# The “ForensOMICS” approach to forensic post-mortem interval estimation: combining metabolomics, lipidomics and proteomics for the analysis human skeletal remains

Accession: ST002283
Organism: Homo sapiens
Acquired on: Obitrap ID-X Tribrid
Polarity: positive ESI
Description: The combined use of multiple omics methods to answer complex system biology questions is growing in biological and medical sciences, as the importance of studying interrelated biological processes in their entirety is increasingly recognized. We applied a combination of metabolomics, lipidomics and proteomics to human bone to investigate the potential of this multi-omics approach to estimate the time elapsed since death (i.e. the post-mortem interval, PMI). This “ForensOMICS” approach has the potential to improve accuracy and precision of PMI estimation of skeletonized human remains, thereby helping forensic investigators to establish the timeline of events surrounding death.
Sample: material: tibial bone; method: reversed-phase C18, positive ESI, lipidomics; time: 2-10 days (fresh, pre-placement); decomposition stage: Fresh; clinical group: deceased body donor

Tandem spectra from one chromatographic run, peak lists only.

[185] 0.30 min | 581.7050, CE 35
89.0599:100  115.9745:54  121.0776:55  123.9926:62  127.8980:62  145.8414:59  399.0398:60

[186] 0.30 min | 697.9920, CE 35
88.0375:51  89.0598:100  99.8546:48  128.0749:44  131.8501:47  133.0867:58  187.0764:47  217.0271:46  257.7829:48  312.7623:47  362.7292:48  555.5429:56  623.3988:57

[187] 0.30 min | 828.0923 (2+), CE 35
142.1563:17  144.4829:19  145.9176:20  147.3400:20  147.3488:38  147.3587:83  147.3678:37  147.3782:23  173.4545:56  173.4639:100  189.9336:23  358.0256:21  409.2477:25  517.1479:24  609.3160:25  737.8488:25  783.8871:34  882.1834:28  1354.6294:27  1407.3242:27  1610.0992:30

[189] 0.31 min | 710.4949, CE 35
87.0445:46  88.0664:26  89.0604:100  103.9653:28  133.0871:84  134.0689:28  234.9677:27  238.1627:28  244.2543:32  316.8854:28  458.3666:26  485.9444:28  491.0688:28  539.9185:29  617.9359:28  665.4666:37

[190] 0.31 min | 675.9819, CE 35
89.0599:100  133.0862:68  144.1399:60  163.1756:53  592.7711:61  628.2372:62

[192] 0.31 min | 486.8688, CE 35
70.0223:50  70.0417:46  90.9769:100  140.8994:49  292.8824:56  294.3234:54  350.8936:62  368.2092:54

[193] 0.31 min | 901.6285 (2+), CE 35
147.3050:12  147.3333:16  147.3407:17  147.3514:29  147.3618:44  147.3708:21  147.3808:17  152.2840:11  173.4599:100  196.6564:14  245.8513:13  274.4441:15  280.1892:13  285.4998:13  391.7018:14  803.2791:15  910.2922:15  934.2729:15

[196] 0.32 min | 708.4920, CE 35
133.0871:15  277.2182:17  327.0808:30  345.1814:12  383.1454:58  439.2083:67  495.2712:85  551.3348:37  576.6240:11  607.3987:58  630.1865:14  645.4994:12  663.4601:70  691.4678:25  708.5010:100

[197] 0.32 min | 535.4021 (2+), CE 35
103.8764:8  107.1732:8  109.7197:8  117.0905:11  126.3235:11  133.0861:83  145.8512:11  146.0776:12  155.6280:11  173.4545:45  173.4640:100  177.1127:53  184.1887:12  221.1387:14  234.1623:13  234.3614:12  268.3255:14  417.9164:17  483.2115:17  503.8979:15  787.7545:16

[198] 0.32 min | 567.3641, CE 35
89.0598:100  91.8690:75  133.0862:99  184.9100:87  300.1010:80  324.0548:86  356.9703:89

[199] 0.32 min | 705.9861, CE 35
89.0603:100  119.9243:42  123.1023:45  157.9482:47  179.2295:41  190.1852:49  263.2685:50  264.7767:41  266.9729:52  269.7609:48  398.0368:48  667.6977:48

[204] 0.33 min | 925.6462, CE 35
102.9713:24  130.0674:30  130.8606:38  140.0634:35  150.9158:40  150.9229:45  170.0847:42  198.0725:48  282.2165:45  351.6743:50  475.4951:50  609.8196:47  613.8669:48  774.2012:49  809.0707:53  822.8059:48  912.4348:51  925.6373:100

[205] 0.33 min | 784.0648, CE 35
88.9088:40  89.0597:72  100.0051:47  101.0980:58  106.1383:48  144.8722:77  226.9696:75  231.1133:81  308.3641:82  381.0840:90  503.3383:95  763.8064:100

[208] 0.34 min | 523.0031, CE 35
87.0440:78  89.0600:100  107.9256:71  167.2110:77  228.1513:80  476.3772:78  477.7638:78  494.3800:73  498.0822:69

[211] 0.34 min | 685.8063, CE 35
89.0597:100  106.8634:33  156.0632:36  231.0948:33

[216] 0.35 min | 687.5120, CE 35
89.0597:100  102.0683:40  132.0127:40  133.0862:53  142.1373:39  187.0751:34  335.8730:41  388.4574:38

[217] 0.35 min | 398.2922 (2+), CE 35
88.8451:8  104.5543:9  105.5964:9  109.9596:9  113.3784:10  120.9601:11  127.4688:11  147.3390:11  147.3496:26  147.3599:50  147.3692:24  147.3784:16  147.3886:16  173.4617:100  213.6254:13  219.4434:11  230.7146:14  250.9348:13  256.7853:15  300.8361:20  314.2860:13  318.8448:22  417.1160:15  660.3121:15

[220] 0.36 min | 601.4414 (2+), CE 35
110.0034:7  110.1834:7  110.3345:7  113.6582:8  115.4547:10  118.2981:9  125.7759:9  132.5689:8  133.0861:47  137.7962:10  153.0565:9  173.1405:10  173.4535:19  173.4631:100  177.1125:24  201.5503:13  210.3886:11  223.1703:14  296.5572:14  312.3933:13  351.7418:11  417.2625:17  417.3351:11  426.9958:13  443.8478:14  468.5742:14  468.6273:12  545.0724:16  625.1125:14  635.2695:14  675.7628:12  830.3608:13  1188.3153:14

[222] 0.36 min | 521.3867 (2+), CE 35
104.2856:4  104.3933:5  105.0701:6  107.8628:6  113.3940:5  120.3833:6  127.0023:5  173.4543:50  173.4639:100  188.1111:8  219.6757:7  263.1751:8  273.7551:8  282.3385:7  356.6327:9  486.6403:9  504.3133:12  507.0190:9

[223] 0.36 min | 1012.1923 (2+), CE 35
167.7687:16  173.4571:100  173.8767:15  178.5004:17  187.8773:15  213.3073:18  245.0585:17  252.6661:19  322.0824:19  456.2957:19  512.7947:18  961.9669:19  1038.0623:19  1200.6095:21

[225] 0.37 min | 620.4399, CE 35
89.0598:33  133.0861:34  233.1902:13  274.3121:11  277.2165:27  347.3804:10  348.0623:10  437.4633:10  478.5319:11  538.0585:12  603.4111:30  620.4435:100

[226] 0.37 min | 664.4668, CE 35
89.0598:33  133.0862:25  387.1216:11  495.2716:14  496.2720:28  500.2406:13  528.9635:12  552.3339:21  647.4391:22  664.4680:100

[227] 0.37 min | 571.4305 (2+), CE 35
110.2380:9  115.2752:8  120.9284:9  129.9640:10  133.0860:76  135.2616:10  140.6060:12  144.1863:9  152.5719:9  154.5609:10  154.9648:11  169.9127:11  173.4562:100  173.4658:52  175.9338:12  177.1127:28  177.6412:11  198.1777:11  213.2555:12  218.1695:13  228.2046:15  283.1761:17  295.3376:18  368.8254:22  371.2295:17  371.9547:14  427.2238:13  555.4382:25  560.1848:14  814.9843:15  980.2527:15  1032.2008:14  1047.7573:16

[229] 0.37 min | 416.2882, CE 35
65.0200:78  76.0865:83  133.0862:93  134.0830:76  177.2138:100

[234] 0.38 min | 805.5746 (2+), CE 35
136.7252:7  146.7288:8  173.4538:34  173.4633:100  177.1123:8  222.9490:10  227.3609:10  261.0967:9  263.9385:10  273.9169:12  435.6953:10  1130.1766:11  1247.8340:15  1420.2244:11  1566.0879:20

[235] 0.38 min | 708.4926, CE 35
89.0603:23  114.8836:11  133.0869:25  165.1146:11  217.1272:12  221.8771:10  260.9765:12  327.0801:21  339.8013:10  381.9755:12  383.1448:35  407.9048:11  439.2087:46  486.6935:13  495.2721:57  505.7549:10  551.3327:46  607.3985:39  663.4619:66  708.5019:100

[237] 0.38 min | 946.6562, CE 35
120.9027:53  175.9174:75  178.9055:62  185.8438:74  196.8324:69  407.4724:87  455.5316:100  546.8950:86  681.7061:91  907.8314:93

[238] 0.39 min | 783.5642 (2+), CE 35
133.0863:12  133.4559:6  138.7262:8  147.3914:7  154.2065:7  173.4533:23  173.4631:100  174.2563:9  210.3761:9  229.9168:9  444.1157:9  460.2427:10  460.5524:10  496.2741:10  683.7654:11  720.0500:12  1377.7233:13  1521.0521:16  1522.0702:17

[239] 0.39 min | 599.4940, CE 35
89.0599:100  92.0299:28  98.1342:30  103.0391:34  111.0633:30  122.1128:27  133.0863:77  389.4016:28  401.8706:28  583.5588:36  599.4987:64

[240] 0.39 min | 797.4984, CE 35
96.1268:44  98.1307:50  121.0733:50  156.9693:69  162.8851:61  177.8377:85  221.0696:73  364.1392:94  378.9247:90  507.9106:87  635.3806:100  646.6138:89
